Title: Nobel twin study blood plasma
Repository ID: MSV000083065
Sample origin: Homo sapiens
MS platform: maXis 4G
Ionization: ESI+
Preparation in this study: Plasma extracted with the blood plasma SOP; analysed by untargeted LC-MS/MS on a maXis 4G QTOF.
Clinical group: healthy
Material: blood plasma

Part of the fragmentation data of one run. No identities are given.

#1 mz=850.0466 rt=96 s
# +++ (30-100%)
807.999
# ++ (5-30%)
808.998 207.979 452.954 236.967 414.964 212.913 220.965 582.576 612.008 368.976 316.847 630.848 675.973 245.933 401.758 476.468 557.247 274.976 127.036 501.129 810.066 227.922 299.945 545.868 632.060 625.813 807.681 505.945 515.970 162.944 527.394 564.779 227.068 458.877 320.923

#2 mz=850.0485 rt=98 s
# +++ (30-100%)
807.994
# ++ (5-30%)
850.044 319.931 83.025 133.044 543.963 225.927 348.920 386.080 348.940 188.070 809.015 175.026 515.023 314.924 334.952 231.066 450.915 672.532 545.021 729.876 773.484 203.027 663.995 297.930 471.950 675.977 565.385 642.840 662.701 599.500 245.932 767.183 434.931 563.963 391.963

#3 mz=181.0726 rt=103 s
# +++ (30-100%)
181.075 159.970 141.957 113.963
# ++ (5-30%)
124.052 97.968 177.984 131.974 107.951 163.006 128.969 89.939 138.065 95.972 127.964 106.940 90.945 109.098 117.941 103.938 131.006 161.946 136.078 116.970
# + (0-5%)
111.947 176.950 88.940

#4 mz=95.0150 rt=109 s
# +++ (30-100%)
95.015
# + (0-5%)
78.985

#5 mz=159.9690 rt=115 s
# +++ (30-100%)
113.963 132.082 130.064 95.083 130.966
# ++ (5-30%)
135.947 133.083 142.063 97.104 98.974 111.047 114.873 141.954 132.962 148.990 97.083 131.971 128.953 97.966

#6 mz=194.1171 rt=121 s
# +++ (30-100%)
194.120 135.045
# ++ (5-30%)
137.057 107.009 147.001 148.991 169.959 123.077 171.023 98.061 136.074 150.088 161.957 133.086 179.069 140.089 149.072 151.018 165.063 174.990

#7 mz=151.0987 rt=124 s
# +++ (30-100%)
151.100 136.074
# ++ (5-30%)
103.007 131.040 122.020 97.000 110.058 121.087 137.077 114.042 146.022 122.083 128.984 119.076 124.015 118.966 95.884 146.996

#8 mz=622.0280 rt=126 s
# +++ (30-100%)
622.027
# ++ (5-30%)
205.098 188.072
# + (0-5%)
246.920 289.947 540.006 477.993 206.097 475.994 415.967 225.934 267.941 243.933 447.134 212.915 291.935 558.008 351.959 125.995 265.941 269.936 274.928 393.964 414.956 227.926 159.089 227.077 455.993 270.004 130.062 144.081 198.941 456.117 146.065 241.949 290.941

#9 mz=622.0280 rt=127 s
# +++ (30-100%)
622.027
# ++ (5-30%)
188.069 540.005 205.098 413.978
# + (0-5%)
477.983 475.985 411.983 249.927 227.927 246.918 329.957 209.940 331.955 455.988 265.946 291.937 308.938 212.918 146.064 269.935 351.964 309.950 228.917 393.974 447.139 373.962 448.134 254.006 243.940 336.946 541.013 254.925 197.936 251.945 248.910

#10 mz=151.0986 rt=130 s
# +++ (30-100%)
136.076 151.101
# ++ (5-30%)
122.097 117.014 146.997 88.013 141.030 137.077 128.986 130.022 137.049

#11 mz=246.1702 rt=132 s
# +++ (30-100%)
246.171 188.071 146.060
# ++ (5-30%)
118.063 187.098 85.028 144.088 124.094 191.033 193.036 239.046 201.115 124.006 151.071
# + (0-5%)
140.997 171.049 212.093 132.098 222.999 159.968 204.123 169.085 199.088 202.067 143.071 96.994 117.055 146.967 153.026 189.056 199.069 158.053 171.083 227.127 83.955

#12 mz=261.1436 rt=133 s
# +++ (30-100%)
261.145 132.103 86.096
# ++ (5-30%)
244.115 198.112 84.043 146.002 142.049 203.055 83.023 246.073 169.090 131.053 236.023 84.961 87.100 152.114
# + (0-5%)
85.046 170.113 115.059 132.031 136.128 202.037 220.996 199.115 131.977 145.048 174.993 189.100 191.050 252.039 157.055 246.120 243.064 131.940 146.057

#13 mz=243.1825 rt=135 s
# +++ (30-100%)
243.185 193.139
# ++ (5-30%)
102.093 181.067 97.969 139.073 145.049 85.067 227.011 97.105 163.002 187.099 201.074 91.056 131.975 182.075 125.985 156.982 219.034 85.025 158.986 140.982 203.047 88.933 146.061 162.077 215.154 127.108 192.068 124.004 159.968 214.978 216.034 96.016 123.111 141.929

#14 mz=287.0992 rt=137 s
# +++ (30-100%)
287.102
# ++ (5-30%)
270.073 95.084 155.021 196.976 151.048 169.008 270.168 158.974 246.071 225.028 246.965 282.070 173.058 120.077 242.074 266.088 229.106
# + (0-5%)
175.049 254.297 257.244 279.029 285.102 199.029 244.966 252.886 285.170 284.975 85.062

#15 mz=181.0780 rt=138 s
# +++ (30-100%)
181.078 105.034 141.960
# ++ (5-30%)
159.970 124.051 87.946 115.969 100.941 106.938 123.998 122.060 135.118 170.046 137.042 166.044 172.040 152.037 112.957 136.075 77.037 106.034 113.963 141.028 147.983 88.928
# + (0-5%)
156.978 90.949 173.075

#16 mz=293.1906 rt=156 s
# +++ (30-100%)
293.190 202.107 193.140
# ++ (5-30%)
102.094 206.988 265.092 168.068 84.029 180.142 157.073 113.060 131.988 150.074 166.079 179.193 217.941 246.025 128.103 145.046 207.063 233.080 253.084 151.978 232.978 194.144 213.043 87.879 216.026 245.231
# + (0-5%)
97.097 206.065 247.049

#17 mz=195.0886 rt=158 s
# +++ (30-100%)
195.087
# ++ (5-30%)
138.063 135.041 120.047 173.989 153.033 109.064 110.073 122.058 139.068 136.051 155.069 123.045 106.990
# + (0-5%)
181.058

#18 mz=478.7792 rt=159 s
# +++ (30-100%)
384.771 385.271
# ++ (5-30%)
114.950 272.192 156.101 422.989 166.025 168.009 249.096 145.049 334.067 306.122 437.128 204.040 417.221 440.071 161.089 362.137 434.142 142.095 437.014 149.041 156.072 411.471 147.978 307.062 439.217 248.954 440.012 143.117 325.217 343.940 390.215 184.075 284.197 196.990

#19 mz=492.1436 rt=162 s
# +++ (30-100%)
316.114 492.143 168.047
# ++ (5-30%)
149.070 301.076 136.076 317.110 402.995 273.030 318.117 490.263 268.100 476.230 229.073 279.063 182.075 245.169 284.128 363.022 357.023 215.067 271.195 225.127 446.790 473.266
# + (0-5%)
164.050 232.923 431.012 486.867 281.950 432.113 211.091 352.208 251.103 282.119 328.166

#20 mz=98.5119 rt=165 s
# +++ (30-100%)
87.004 96.008
# ++ (5-30%)
77.999
# + (0-5%)
96.892

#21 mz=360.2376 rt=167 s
# +++ (30-100%)
360.237 301.077
# ++ (5-30%)
146.120 159.062 317.031 184.067 157.022 131.017 191.141 204.047 200.036 123.115 156.054 248.074 173.134 165.049 151.147 319.084 102.090 145.976 182.837 255.052 127.883 161.096 164.915 203.960 143.003 146.056 181.088 183.032 172.113 217.037 81.070 145.104 215.141 339.046

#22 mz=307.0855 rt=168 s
# +++ (30-100%)
307.087
# ++ (5-30%)
204.045 241.107 186.031 124.085 120.045 305.246 107.045 275.115 270.025
# + (0-5%)
182.020 283.034 207.016 136.045 163.010 165.010 235.048 183.998 190.049 206.117 265.050 305.031 257.029 168.009 214.116 289.203 76.037 148.050 212.101 261.031 227.844 154.923 271.263 81.073 270.148 211.809

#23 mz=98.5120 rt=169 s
# +++ (30-100%)
87.003 96.010
# ++ (5-30%)
87.043 87.058 78.010

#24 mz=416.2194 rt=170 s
# +++ (30-100%)
216.120 191.093 126.031 140.068 399.198 123.117 235.120 100.080 354.159 145.049 103.078 303.126 152.083 321.982 103.039 162.076 200.953 339.111 147.062 202.117 219.129 239.060 126.051 155.808 117.072 177.118 323.161 239.080 388.174 167.034 172.984 87.044 334.942 287.128 375.081 86.094

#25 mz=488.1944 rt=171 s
# +++ (30-100%)
210.107 301.072
# ++ (5-30%)
363.149 211.110 486.199 302.075 465.426 364.134 212.118 108.043 320.087 124.070 165.061 465.085 485.359 189.054 381.155 411.894 433.072
# + (0-5%)
209.081 235.101 335.915 309.138 154.967 202.086 310.987 313.145 458.133 485.183 299.104 303.069 336.048 352.990 406.120 473.266 263.107

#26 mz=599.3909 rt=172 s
# +++ (30-100%)
599.392 102.092 216.123
# ++ (5-30%)
123.118 202.106 184.167 208.068 386.263 290.064 389.025 471.116 128.963 579.022 320.000 538.960 319.118 535.929 81.069 467.370 301.072 365.007 103.094 338.214 587.501 84.079 230.969 283.115 368.130 399.113 482.122 270.091 323.246 480.966 359.128 366.014 446.007

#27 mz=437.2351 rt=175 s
# +++ (30-100%)
437.233
# ++ (5-30%)
303.022 283.074 227.118 228.870 195.055 394.252 345.064 227.074 84.045 267.166 312.935 172.987 328.162 167.090 335.077 263.033 300.035 313.199 315.098 336.012 219.030
# + (0-5%)
104.102 141.956 267.107 352.975 252.979 256.040 395.970 400.117 85.024 129.103 270.026 194.997 293.178 389.059

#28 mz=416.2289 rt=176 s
# +++ (30-100%)
416.229 202.106 89.059 216.124
# ++ (5-30%)
177.115 133.084 123.116 207.977 149.019 154.005 279.022 217.125 145.052 221.094 351.980 115.041 209.080 413.294 303.181 257.113 358.159 360.193 221.074 288.099 223.136 405.016 124.119 225.109 316.178 328.966 154.927 190.007 241.138 328.936 234.947 268.984

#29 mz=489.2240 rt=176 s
# +++ (30-100%)
489.226 257.141 258.140 253.249 486.205 352.164 110.070 285.144 487.209
# ++ (5-30%)
233.122 442.185 335.145 363.135 120.079 415.156 459.520 339.148 227.110 367.164 113.106 259.035 129.102 225.104 250.018 405.078 228.884 380.035 116.068 178.926 205.097 202.976 324.142 360.930 377.258 271.117 364.170

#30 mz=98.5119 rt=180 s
# +++ (30-100%)
87.004
# ++ (5-30%)
98.512 81.998 96.012 87.508 96.509 87.526

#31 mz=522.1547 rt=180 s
# +++ (30-100%)
522.151 346.119 198.052 313.146 374.090
# ++ (5-30%)
134.059 375.113 343.115 347.061 519.150 168.948 414.254 520.120 433.110 456.971 339.216 372.880 102.089 280.104 297.123 182.087 230.122 316.087 319.869 402.396 219.979 353.946 374.424 490.182 154.130 344.115 347.119 461.990 224.935 348.094 454.794

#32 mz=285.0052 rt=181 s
# +++ (30-100%)
267.980 225.967
# ++ (5-30%)
265.981 223.971 117.057 143.074 268.983 145.053 238.995 158.085 285.009 169.053
# + (0-5%)
266.986 239.999 131.072 144.043 222.981 187.058 141.057 226.963

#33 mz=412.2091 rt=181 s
# +++ (30-100%)
184.074 412.211
# ++ (5-30%)
104.106 99.056 311.938 244.058 400.943 344.035 205.008 302.935 328.968 341.229 190.955 165.065 86.090 340.063 346.972 137.093 283.077 383.189 125.007 185.042 195.997 286.125 181.107 258.988 237.061 198.027 289.146 342.193 291.040 319.003 202.928 394.206 195.102 338.084

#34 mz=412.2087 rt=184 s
# +++ (30-100%)
412.212 184.072
# ++ (5-30%)
104.105 394.204 253.114 352.942 323.836 404.173 233.000 257.067 297.027 234.980 235.129 316.086 297.047 377.143 221.033 238.099 317.085 410.118 353.099 379.155 220.131 337.205 371.209 371.994 383.934 231.057 307.033 242.109 179.111 385.174 301.061 348.872 197.107 326.130

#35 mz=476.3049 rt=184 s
# +++ (30-100%)
459.279 133.086 460.289 206.979
# ++ (5-30%)
84.048 89.061 259.036 375.141 177.113 292.055 347.077 174.968 201.108 310.907 459.207 276.168 288.993 351.065 238.012 183.054 121.073 123.115 215.119 344.100 173.068 301.119 294.980 327.195 349.149 393.245 436.973 287.068 240.080 264.105 301.030 271.118

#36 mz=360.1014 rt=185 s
# +++ (30-100%)
360.103 149.068 358.085
# ++ (5-30%)
212.034 150.073 150.053 180.039 266.086 325.102 151.056 213.038 299.076 139.090 310.994 268.058 327.124 132.047 215.975 195.003 168.011 228.050 312.084 314.094 183.098 221.159 343.070 181.038 237.044 310.086 134.005 163.071 152.018 214.030 213.106 214.982 215.129

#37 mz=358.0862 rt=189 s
# +++ (30-100%)
358.085
# ++ (5-30%)
152.070 150.053 255.107 299.106 199.119 210.023 170.000 239.089 147.057 265.087 238.095 264.079 227.109 316.162 324.100 134.045 285.092 192.963 214.051 229.118 149.069
# + (0-5%)
136.070 120.045 183.064 228.084 104.107 210.889 256.117 285.120 329.039 330.157 266.089 319.104 168.066 181.082

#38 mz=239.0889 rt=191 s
# +++ (30-100%)
239.091
# ++ (5-30%)
192.107 150.094 193.107 179.069 118.074 205.072 192.053 131.963 195.810 95.084 120.971 192.001 196.092 203.023 107.051 219.018 135.076 179.095 221.086 222.152 223.167 85.103 137.059 213.049 182.925 145.063 119.071 199.109
# + (0-5%)
131.051

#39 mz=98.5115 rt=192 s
# +++ (30-100%)
96.008 87.005
# ++ (5-30%)
78.000 86.976 78.997

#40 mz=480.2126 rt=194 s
# +++ (30-100%)
480.211 285.117
# ++ (5-30%)
194.079 267.120 375.170 197.077 286.135 210.086 463.191 477.252 358.161 455.656 300.128 332.874 283.110 303.143 109.099 254.100 201.163 213.104 273.087 357.166 225.101 233.027 360.129 389.051 129.059 178.081 303.083 307.123 233.078 305.114 401.248 404.168 108.079 327.148
